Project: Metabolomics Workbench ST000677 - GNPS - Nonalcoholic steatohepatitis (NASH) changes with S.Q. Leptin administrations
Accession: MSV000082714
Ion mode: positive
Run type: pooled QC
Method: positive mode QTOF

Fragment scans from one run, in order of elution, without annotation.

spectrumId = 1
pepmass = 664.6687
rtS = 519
664.6678; I=999
662.3262; I=15
647.6823; I=57
647.6268; I=23
647.5652; I=42
647.5327; I=54
646.6347; I=602
646.5997; I=46
646.5559; I=54
644.6187; I=31
629.5601; I=64
629.5324; I=115
628.6121; I=57
616.6177; I=30
608.4006; I=308
608.3787; I=166
607.3900; I=115
552.3605; I=63
552.3307; I=326
551.3322; I=74
496.2661; I=412
495.2615; I=205
440.2119; I=50
439.2110; I=60
439.1906; I=13
383.1453; I=44
377.2450; I=29
297.2899; I=21
280.2927; I=20
279.2900; I=131
278.2843; I=50
268.2847; I=25
263.2538; I=15
262.2574; I=19
59.0641; I=76
//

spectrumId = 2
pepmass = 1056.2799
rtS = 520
1056.2850; I=999
669.1798; I=9
669.1405; I=7
654.6047; I=9
593.1772; I=8
519.1440; I=29
503.1144; I=27
445.1208; I=84
429.0879; I=74
371.1020; I=144
355.0714; I=102
341.0372; I=11
341.0176; I=19
281.0530; I=35
266.9928; I=11
223.0620; I=29
//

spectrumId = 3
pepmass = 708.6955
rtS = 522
708.6914; I=999
691.6199; I=64
691.5761; I=16
691.5383; I=32
691.4863; I=53
690.6478; I=32
673.6389; I=42
663.4802; I=21
663.4501; I=195
663.4127; I=21
659.6326; I=16
645.6295; I=21
607.4186; I=55
607.3755; I=40
575.4935; I=19
551.3391; I=67
548.4708; I=19
495.2723; I=27
463.3775; I=35
434.3292; I=68
430.2460; I=38
429.2354; I=51
409.3149; I=41
387.3493; I=24
386.3430; I=32
369.3494; I=8
264.2741; I=7
88.1133; I=74
59.0617; I=34
//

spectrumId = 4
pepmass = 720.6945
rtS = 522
720.6963; I=999
703.5786; I=65
703.4907; I=29
685.5452; I=28
661.5272; I=14
644.6602; I=14
644.6385; I=34
619.6187; I=20
619.5923; I=13
579.5679; I=54
579.5337; I=454
369.3522; I=196
363.3079; I=21
317.2279; I=22
184.0724; I=51
59.0685; I=16
59.0605; I=38
//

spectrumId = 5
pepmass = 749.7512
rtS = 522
708.3919; I=231
708.3651; I=577
708.3452; I=231
701.5603; I=230
691.6459; I=798
662.6404; I=112
644.6599; I=110
644.6165; I=660
433.3097; I=902
408.2961; I=350
386.2737; I=170
381.1962; I=254
371.3499; I=334
370.3452; I=375
369.3622; I=999
310.3048; I=229
309.3112; I=76
309.2958; I=114
308.3054; I=152
308.2856; I=304
184.0812; I=118
184.0720; I=323
147.1131; I=158
88.1126; I=941
59.0652; I=217
//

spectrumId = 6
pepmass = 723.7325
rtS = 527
723.7259; I=999
706.5975; I=83
706.5742; I=45
706.5566; I=18
706.5112; I=106
706.4830; I=76
688.5876; I=97
688.5591; I=95
664.4918; I=17
663.4865; I=127
663.4559; I=572
645.5604; I=34
636.6335; I=34
618.6221; I=136
608.5829; I=66
607.3931; I=116
607.3735; I=25
551.3609; I=24
551.3367; I=101
370.3553; I=815
369.3503; I=672
369.3188; I=19
368.1980; I=26
355.1881; I=66
337.2429; I=25
320.2251; I=18
319.2390; I=18
302.2077; I=18
301.2132; I=35
258.2314; I=38
175.1466; I=22
161.1277; I=45
159.1109; I=17
147.1159; I=24
88.1125; I=190
59.0622; I=104
//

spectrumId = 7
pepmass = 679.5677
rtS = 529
679.5768; I=706
662.4594; I=89
661.6451; I=59
661.5652; I=30
644.5775; I=73
581.5384; I=37
385.3294; I=23
369.3524; I=999
311.2224; I=119
293.2128; I=248
259.2398; I=31
203.1756; I=22
189.1604; I=32
175.1474; I=30
161.1348; I=39
147.1168; I=46
133.0893; I=27
59.0619; I=53
//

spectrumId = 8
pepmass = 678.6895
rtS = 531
678.6827; I=999
661.6412; I=20
661.4869; I=13
661.4579; I=52
661.4406; I=19
660.6940; I=39
660.6625; I=45
660.6305; I=32
643.6851; I=6
643.5794; I=45
643.5516; I=32
643.5275; I=26
580.5386; I=144
369.3503; I=129
367.3405; I=19
339.2936; I=9
339.2819; I=14
312.3179; I=9
293.2246; I=13
291.2389; I=13
279.2836; I=8
264.2646; I=12
177.1203; I=20
133.0849; I=17
59.0658; I=84
//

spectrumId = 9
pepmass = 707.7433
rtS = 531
707.7366; I=999
690.6826; I=184
672.5944; I=222
620.6709; I=39
620.6463; I=39
468.4083; I=84
429.2646; I=48
429.2401; I=399
317.1140; I=41
88.1124; I=224
59.0686; I=12
//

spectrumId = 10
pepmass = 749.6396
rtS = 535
732.7858; I=34
731.6133; I=34
650.6581; I=124
650.6378; I=165
650.6111; I=48
632.6339; I=999
614.6147; I=93
471.2638; I=28
433.3518; I=169
432.3429; I=141
282.2773; I=37
264.2687; I=112
252.2898; I=20
59.0627; I=149
//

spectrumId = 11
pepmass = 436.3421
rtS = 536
436.3472; I=999
391.2877; I=616
377.1405; I=20
377.1241; I=67
279.1592; I=137
261.1433; I=66
261.0426; I=111
167.0537; I=18
167.0356; I=58
149.0234; I=497
113.0650; I=22
88.1121; I=26
//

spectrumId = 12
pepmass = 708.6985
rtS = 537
708.6947; I=999
706.4485; I=14
650.6440; I=15
632.6326; I=51
614.6274; I=6
603.5356; I=26
575.5002; I=115
547.4797; I=14
521.4549; I=11
519.4386; I=5
491.4032; I=9
463.3753; I=15
437.3639; I=15
435.3473; I=107
411.3479; I=120
409.3304; I=52
59.0625; I=138
//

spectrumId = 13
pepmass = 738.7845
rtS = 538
736.3977; I=79
703.5864; I=39
694.6293; I=62
694.5906; I=76
672.6524; I=45
672.6201; I=59
651.6474; I=356
650.6402; I=68
633.6407; I=708
632.6322; I=248
580.5192; I=37
265.2738; I=43
264.2648; I=97
89.1161; I=138
88.1122; I=999
//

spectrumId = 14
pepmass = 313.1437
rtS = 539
313.1432; I=424
257.2403; I=29
239.0750; I=69
205.0869; I=311
149.0235; I=999
121.0261; I=26
91.0547; I=710
88.1099; I=34
//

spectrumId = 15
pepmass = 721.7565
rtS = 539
721.7565; I=999
719.2222; I=59
719.1929; I=30
704.5688; I=68
703.6624; I=98
634.6422; I=101
580.5288; I=212
451.2231; I=106
370.3569; I=109
369.3524; I=85
335.2266; I=34
184.0690; I=78
124.9383; I=25
88.1120; I=192
59.0622; I=156
//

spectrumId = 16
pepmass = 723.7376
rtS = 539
723.7303; I=631
706.5479; I=52
706.5356; I=76
706.4931; I=167
705.6369; I=42
664.4689; I=71
663.4595; I=999
650.6721; I=30
650.6472; I=30
650.6236; I=20
632.6342; I=289
608.5974; I=29
608.4076; I=39
607.4255; I=29
607.3857; I=78
551.3498; I=37
454.2260; I=34
370.3697; I=44
370.3531; I=129
369.3613; I=37
369.3394; I=38
355.1897; I=22
291.2194; I=20
282.2810; I=33
264.2678; I=96
88.1118; I=49
74.0972; I=73
59.0624; I=48
//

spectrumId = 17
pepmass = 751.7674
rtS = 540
751.7634; I=701
710.3842; I=999
709.3819; I=71
694.3708; I=31
691.5026; I=21
650.6461; I=68
646.6516; I=20
632.6287; I=87
614.6376; I=29
102.1265; I=140
88.1123; I=113
//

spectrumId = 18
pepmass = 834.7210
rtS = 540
817.6857; I=646
817.6503; I=243
817.2385; I=232
799.7074; I=146
799.6766; I=198
775.5490; I=225
775.5150; I=215
775.4923; I=182
651.5298; I=633
623.5094; I=240
617.5424; I=164
617.5147; I=190
591.5081; I=314
589.4811; I=726
589.4136; I=215
577.5272; I=266
575.5129; I=257
563.4644; I=790
561.4542; I=623
549.4941; I=642
547.4758; I=683
537.4476; I=783
535.4376; I=707
523.4657; I=302
521.4652; I=299
519.4482; I=152
515.4131; I=475
505.0968; I=266
491.2541; I=131
357.0631; I=601
356.0719; I=417
355.0680; I=784
282.0478; I=198
281.0522; I=182
221.0845; I=185
184.0714; I=999
//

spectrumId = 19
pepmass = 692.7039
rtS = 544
692.6998; I=312
675.6024; I=21
657.5812; I=53
460.2900; I=20
414.2670; I=999
413.2647; I=634
404.2458; I=22
404.2362; I=23
403.2326; I=33
347.1671; I=21
302.1425; I=220
301.1395; I=348
59.0623; I=46
//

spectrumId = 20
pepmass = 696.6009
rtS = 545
696.5998; I=999
679.5642; I=59
678.6793; I=111
661.6173; I=27
661.5952; I=42
581.5389; I=170
580.5413; I=29
579.5558; I=19
577.5121; I=29
563.5015; I=43
537.4801; I=20
479.4124; I=15
439.3782; I=30
437.3595; I=47
423.3483; I=66
412.3926; I=17
397.3321; I=79
370.3574; I=36
369.3499; I=737
328.3226; I=16
311.2212; I=83
293.2110; I=73
275.1965; I=17
257.2219; I=20
147.1160; I=17
//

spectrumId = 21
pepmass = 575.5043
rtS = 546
575.5011; I=999
297.1891; I=10
297.1700; I=6
280.1619; I=202
279.1561; I=236
263.2322; I=10
206.0861; I=47
205.0841; I=93
161.1275; I=11
150.0372; I=11
150.0242; I=43
149.0221; I=182
133.1014; I=6
123.1221; I=7
109.0995; I=9
//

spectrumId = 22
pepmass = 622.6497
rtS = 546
622.6426; I=999
605.6118; I=18
604.6339; I=192
557.2715; I=5
354.3738; I=41
340.3543; I=11
338.3382; I=8
325.3096; I=93
323.3023; I=8
321.2791; I=79
311.2975; I=12
300.3272; I=12
286.3152; I=17
282.3126; I=25
268.2999; I=105
264.2703; I=7
//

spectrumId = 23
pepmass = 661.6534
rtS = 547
661.6516; I=177
644.6137; I=21
643.6404; I=60
626.6155; I=999
369.3456; I=26
360.3541; I=68
346.3352; I=70
301.1372; I=94
293.2068; I=45
//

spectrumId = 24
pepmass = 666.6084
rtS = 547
666.6134; I=723
648.6552; I=999
647.6567; I=29
646.6503; I=20
631.5477; I=32
630.6538; I=87
279.2861; I=55
278.2793; I=33
266.2768; I=34
265.2715; I=82
264.2685; I=94
//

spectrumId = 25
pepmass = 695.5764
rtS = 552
695.5763; I=999
678.5560; I=14
580.5347; I=540
407.2843; I=11
369.3501; I=224
327.2415; I=52
309.2442; I=20
//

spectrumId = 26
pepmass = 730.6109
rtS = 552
730.6068; I=363
695.5837; I=244
369.3505; I=999
367.3429; I=20
327.2439; I=27
327.2300; I=59
287.2774; I=34
259.2424; I=25
243.2064; I=28
217.1999; I=26
189.1661; I=29
184.0716; I=31
161.1322; I=39
147.1161; I=28
//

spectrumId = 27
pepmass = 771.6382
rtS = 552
771.6321; I=999
769.1588; I=16
753.6493; I=6
753.5583; I=10
730.4299; I=9
713.5828; I=52
712.5810; I=23
711.5704; I=132
709.5758; I=20
709.5363; I=21
706.4758; I=8
689.5817; I=32
689.5536; I=33
688.5265; I=6
686.6667; I=9
640.6351; I=14
431.2844; I=8
369.3494; I=14
352.2148; I=6
184.0742; I=25
59.0619; I=24
//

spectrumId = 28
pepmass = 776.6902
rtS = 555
759.7668; I=45
759.7124; I=455
759.6013; I=307
758.6993; I=68
758.5323; I=68
758.4991; I=91
741.7421; I=90
740.6508; I=45
716.5853; I=166
716.5551; I=44
716.4531; I=199
680.6337; I=43
675.6561; I=193
640.6818; I=161
640.6288; I=999
635.5588; I=42
577.5645; I=79
577.5383; I=78
577.5091; I=746
574.4878; I=40
549.4606; I=155
503.3691; I=74
480.4279; I=54
480.4063; I=54
477.3409; I=72
385.2696; I=65
369.3584; I=63
360.3648; I=63
184.0702; I=154
119.0303; I=121
88.1122; I=496
//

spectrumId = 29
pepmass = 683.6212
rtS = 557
648.5775; I=422
370.3564; I=999
369.3530; I=721
368.3405; I=292
367.3355; I=197
280.2366; I=27
279.2309; I=33
161.1326; I=22
//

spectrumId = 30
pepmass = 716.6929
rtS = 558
716.6923; I=999
699.4567; I=6
699.4194; I=6
609.2679; I=7
460.3592; I=10
438.3643; I=7
356.9811; I=7
59.0628; I=151
//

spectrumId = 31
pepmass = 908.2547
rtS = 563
908.2578; I=999
891.7053; I=11
891.2398; I=9
599.5049; I=26
597.4883; I=20
505.1046; I=5
503.1093; I=5
431.0884; I=49
430.0923; I=31
429.0891; I=53
357.0677; I=28
356.0719; I=18
355.0706; I=44
343.0154; I=8
342.0183; I=7
341.0189; I=15
295.1031; I=6
283.0493; I=5
281.0520; I=15
222.0857; I=5
221.0837; I=16
184.0725; I=5
//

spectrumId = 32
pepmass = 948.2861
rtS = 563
948.2825; I=999
59.0629; I=26
//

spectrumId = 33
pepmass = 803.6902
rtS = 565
803.6843; I=977
785.6619; I=31
743.6105; I=29
743.4591; I=59
413.2649; I=999
184.0726; I=35
59.0625; I=40
//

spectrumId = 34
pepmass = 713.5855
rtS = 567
524.4740; I=160
523.4745; I=50
496.4446; I=999
495.4409; I=442
468.4133; I=558
467.4090; I=294
440.3816; I=428
439.3771; I=305
345.2415; I=34
183.1741; I=24
//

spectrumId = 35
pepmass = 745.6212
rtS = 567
745.6120; I=999
743.2248; I=14
743.1998; I=10
687.5620; I=28
685.5603; I=14
604.5702; I=35
604.5459; I=9
604.5195; I=11
250.2446; I=8
184.0708; I=40
59.0662; I=9
59.0615; I=15
//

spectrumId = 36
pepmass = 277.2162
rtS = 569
277.2196; I=999
235.1877; I=44
235.1646; I=133
234.1844; I=15
221.1211; I=72
217.0524; I=192
217.0297; I=14
179.1525; I=39
179.1392; I=90
163.1517; I=12
161.1281; I=12
158.0094; I=154
157.0279; I=72
157.0158; I=84
156.9366; I=60
149.1248; I=47
145.1003; I=23
121.1024; I=74
98.9750; I=255
93.0672; I=42
81.0730; I=17
81.0667; I=9
79.0569; I=26
67.0596; I=32
//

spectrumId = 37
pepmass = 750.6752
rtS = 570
748.2809; I=34
733.6567; I=51
577.5256; I=138
575.5060; I=139
563.5058; I=147
561.4817; I=64
549.4868; I=999
535.4609; I=46
533.4514; I=63
522.5231; I=65
521.4519; I=121
507.4366; I=67
505.4306; I=168
493.4325; I=198
491.4088; I=68
479.4062; I=179
477.3899; I=326
465.3991; I=52
463.3869; I=69
453.3900; I=198
451.4109; I=40
451.3767; I=205
339.2860; I=35
239.2451; I=40
88.1129; I=662
//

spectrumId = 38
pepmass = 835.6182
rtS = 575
835.6146; I=999
818.6857; I=96
776.5906; I=205
776.5483; I=41
715.4678; I=62
684.6088; I=27
652.6163; I=46
652.5941; I=47
604.5393; I=511
603.5381; I=134
578.5457; I=39
578.5124; I=67
577.5135; I=46
576.5059; I=810
575.4994; I=336
562.4568; I=23
553.5346; I=31
550.5181; I=20
550.4893; I=158
549.4955; I=59
549.4681; I=20
548.4750; I=125
547.4704; I=51
538.4568; I=24
537.4515; I=19
536.4335; I=26
522.4642; I=78
521.4604; I=22
184.0736; I=54
89.1155; I=38
88.1124; I=385
88.0787; I=28
//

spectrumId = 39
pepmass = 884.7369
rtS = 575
884.7463; I=999
867.7011; I=124
866.7773; I=9
849.6996; I=17
625.5222; I=25
611.4680; I=19
601.5145; I=22
600.5149; I=10
599.5037; I=20
597.4894; I=11
575.5040; I=422
573.4870; I=188
549.4846; I=13
313.2740; I=9
184.0722; I=9
//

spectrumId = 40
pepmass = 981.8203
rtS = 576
981.8154; I=999
965.2601; I=14
965.2280; I=12
964.7457; I=33
964.2657; I=12
923.7570; I=28
921.7240; I=13
899.6618; I=17
505.1277; I=11
505.0992; I=34
504.1094; I=82
503.1048; I=90
431.0849; I=48
430.0866; I=83
429.0852; I=104
416.0321; I=22
415.0338; I=23
357.0787; I=14
357.0641; I=14
356.0715; I=60
355.0703; I=110
341.0155; I=64
326.9674; I=18
295.1062; I=14
283.0599; I=13
283.0425; I=13
282.0508; I=39
281.0520; I=105
267.0014; I=12
223.0813; I=12
222.0809; I=17
221.0810; I=53
207.0300; I=23
147.0654; I=21
88.1115; I=22
59.0619; I=13
//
